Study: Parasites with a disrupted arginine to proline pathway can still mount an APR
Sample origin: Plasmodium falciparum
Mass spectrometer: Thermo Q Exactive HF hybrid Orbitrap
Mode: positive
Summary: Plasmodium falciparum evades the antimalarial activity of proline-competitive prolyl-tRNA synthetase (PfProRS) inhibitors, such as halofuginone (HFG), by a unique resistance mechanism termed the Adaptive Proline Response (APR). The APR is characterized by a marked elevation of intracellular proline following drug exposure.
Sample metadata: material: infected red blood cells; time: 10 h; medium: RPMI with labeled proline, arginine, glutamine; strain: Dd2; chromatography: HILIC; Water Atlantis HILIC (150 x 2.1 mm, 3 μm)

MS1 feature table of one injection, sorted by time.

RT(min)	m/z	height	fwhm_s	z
1.80	343.153	4.4e5	3	1
1.81	713.654	4.0e5	4	-
1.81	327.077	3.6e5	4	1
1.82	512.300	1.4e6	4	1
1.82	325.200	9.5e5	4	1
1.82	546.284	8.3e5	4	1
1.82	478.315	3.9e5	5	1
1.83	447.382	1.6e6	4	1
1.83	531.407	1.5e6	4	1
1.83	269.174	6.7e5	4	1
1.83	683.606	6.1e5	4	1
1.83	229.143	5.7e5	6	-
1.83	286.201	4.3e5	4	1
1.83	76.179	3.9e5	4	-
1.83	149.060	3.7e5	4	-
1.83	657.591	2.0e6	4	1
1.83	730.680	7.5e5	4	1
1.83	707.604	6.5e5	3	1
1.83	438.226	3.5e5	4	1
1.84	636.555	6.8e5	4	1
1.85	250.987	1.7e6	4	-
1.85	270.278	8.8e5	4	-
1.85	313.273	8.6e5	4	1
1.85	610.539	4.9e5	4	1
1.85	638.571	1.2e6	3	1
1.85	612.555	9.3e5	3	1
1.85	640.587	4.9e5	3	1
1.85	340.292	3.6e5	4	-
1.86	223.988	1.2e6	5	1
1.86	393.285	2.1e6	4	1
1.86	135.080	1.2e6	7	-
1.86	149.096	1.1e6	10	1
1.86	421.316	8.2e5	3	1
1.87	376.258	8.3e5	5	1
1.87	255.159	7.4e5	3	1
1.87	729.649	5.1e5	3	1
1.87	219.195	4.8e5	4	-
1.87	272.185	3.5e5	4	1
1.88	277.127	1.4e6	6	-
1.88	157.049	5.2e5	5	-
1.88	522.237	5.0e5	3	-
1.89	267.171	1.4e6	1	-
1.89	699.602	5.6e5	6	1
1.89	203.091	5.3e5	5	1
1.89	77.957	1.2e6	3	-
1.89	723.599	1.1e6	2	1
1.89	449.148	1.0e6	3	1
1.89	746.675	9.9e5	4	1
1.89	674.643	4.1e5	4	1
1.90	198.185	3.5e6	2	-
1.90	630.617	2.4e6	4	1
1.90	295.202	6.1e5	3	1
1.90	78.067	5.9e5	4	-
1.90	78.068	3.6e5	4	-
1.90	77.956	1.2e6	4	-
1.90	284.294	9.8e5	4	1
1.91	98.984	1.1e6	4	-
1.91	329.149	3.9e5	5	1
1.91	670.610	3.9e5	4	-
1.92	267.171	2.7e6	2	1
1.92	211.109	6.7e5	4	1
1.92	646.612	3.1e6	4	1
1.92	628.601	1.3e6	4	1
1.92	620.596	7.9e5	4	1
1.92	622.612	4.6e5	3	1
1.94	156.138	6.2e5	3	-
1.94	174.149	5.1e5	4	-
1.94	139.075	4.6e5	7	-
1.94	417.335	4.5e5	3	1
1.94	195.138	4.0e5	5	-
1.94	496.244	3.8e5	2	1
1.94	196.169	3.0e6	6	-
1.94	178.086	7.1e5	3	-
1.94	182.154	5.3e5	3	-
1.94	345.262	3.7e5	3	1
1.95	641.259	9.8e5	3	1
1.95	566.550	9.4e5	3	1
1.95	401.340	7.9e5	3	1
1.95	115.075	6.1e5	13	-
1.95	210.112	5.0e5	3	1
1.95	548.540	4.1e5	2	1
1.95	564.534	4.0e5	2	1
1.95	568.565	7.2e5	3	1
1.96	520.508	2.6e6	3	1
1.97	540.535	5.0e5	3	1
1.97	133.065	4.4e5	2	-
1.97	560.500	3.5e5	3	1
1.97	107.085	1.1e6	1	-
1.97	536.503	5.6e5	4	1
1.97	289.273	5.1e5	4	1
1.97	375.154	4.1e5	4	-
1.97	91.054	1.2e6	1	-
1.98	637.622	9.5e5	3	1
1.98	453.166	3.5e5	3	1
1.99	397.200	2.0e6	3	1
1.99	295.117	1.9e6	3	1
1.99	107.085	1.7e6	2	-
1.99	91.054	1.5e6	1	-
1.99	103.801	1.3e6	3	-
1.99	103.802	1.1e6	3	-
1.99	269.128	1.1e6	9	-
1.99	163.075	9.4e5	4	1
1.99	133.064	8.9e5	4	1
1.99	488.300	7.3e5	3	1
1.99	340.347	7.1e5	3	-
1.99	239.127	6.8e5	4	-
1.99	108.058	6.0e5	3	-
1.99	108.059	5.5e5	3	-
1.99	666.332	5.4e5	3	1
1.99	723.599	4.5e5	2	1
2.00	275.257	6.3e5	3	1
2.00	105.070	4.0e5	3	-
2.00	102.128	1.6e6	2	-
2.01	244.190	3.1e6	4	1
2.01	191.143	6.5e5	4	-
2.01	675.674	4.5e5	3	-
2.01	254.211	3.5e5	5	-
2.01	387.192	3.5e6	3	1
2.01	208.169	1.6e6	3	1
2.01	209.153	1.2e6	3	1
2.01	383.325	5.7e5	3	1
2.01	431.383	5.3e5	4	1
2.01	173.132	5.2e5	4	1
2.01	611.248	3.6e5	7	1
2.01	261.242	3.5e5	4	-
2.01	193.158	3.5e5	3	-
2.01	217.107	4.0e5	3	-
2.02	158.027	1.3e6	8	-
2.02	279.018	3.4e6	2	-
2.03	135.080	2.5e6	2	-
2.03	247.226	7.6e5	3	1
2.03	420.346	3.6e5	4	1
2.03	310.309	7.7e5	4	1
2.03	542.249	4.2e5	3	1
2.04	192.138	1.6e6	4	1
2.04	102.128	1.5e6	1	-
2.05	74.096	8.9e5	6	-
2.05	223.976	6.8e5	4	-
2.05	390.312	4.0e5	3	-
2.06	310.060	3.2e6	4	1
2.06	338.092	4.8e5	4	-
2.06	196.169	3.5e6	7	-
2.06	429.190	2.6e6	3	1
2.06	333.299	1.3e6	4	1
2.06	354.336	1.2e6	3	1
2.06	327.263	8.5e5	3	1
2.06	501.988	8.0e5	3	-
2.06	172.133	6.8e5	1	-
2.06	283.050	6.1e5	4	-
2.06	266.000	5.1e5	4	-
2.07	100.075	3.2e6	13	-
2.07	446.216	2.6e6	3	1
2.07	350.325	1.8e6	4	1
2.07	237.992	1.3e6	4	-
2.07	256.117	1.1e6	3	1
2.07	228.232	7.8e5	3	1
2.07	224.091	6.8e5	4	1
2.07	474.248	5.0e5	2	1
2.07	249.205	6.1e5	2	1
2.07	194.154	4.0e5	70	-
2.08	352.320	2.3e6	3	1
2.08	319.283	1.3e6	2	1
2.08	717.612	1.1e6	3	1
2.08	171.138	1.1e6	2	1
2.08	336.310	1.5e6	2	1
2.08	445.185	1.4e6	3	1
2.08	170.117	1.4e6	3	1
2.08	277.200	1.1e6	2	1
2.08	294.227	9.1e5	2	1
2.08	188.128	5.3e5	3	-
2.08	462.211	1.4e6	3	1
2.08	305.268	1.3e6	2	1
2.08	153.091	6.1e5	4	-
2.08	225.148	3.6e5	4	-
2.09	322.294	1.3e6	2	1
2.09	256.263	5.0e5	3	-
2.09	169.086	4.9e5	5	-
2.09	75.737	4.7e5	2	-
2.09	308.279	1.8e6	2	1
2.10	291.252	2.4e6	2	1
2.10	235.190	1.1e6	2	1
2.10	109.101	9.4e5	5	-
2.10	277.237	8.6e5	2	1
2.10	279.179	6.1e5	2	-
2.10	141.091	5.5e5	5	-
2.10	294.263	5.0e5	2	-
2.10	200.201	4.7e5	2	-
2.10	233.174	4.7e5	2	-
2.10	121.101	4.4e5	4	-
2.10	221.138	4.1e5	2	-
2.10	183.113	3.8e5	2	-
2.10	151.096	3.7e5	5	-
2.10	315.133	3.4e6	3	1
2.10	183.078	2.0e6	2	-
2.10	172.133	1.8e6	5	1
2.10	336.325	1.8e6	2	1
2.10	123.081	1.7e6	5	-
2.10	352.305	1.5e6	2	1
2.10	172.169	1.4e6	2	1
2.10	338.289	1.2e6	2	-
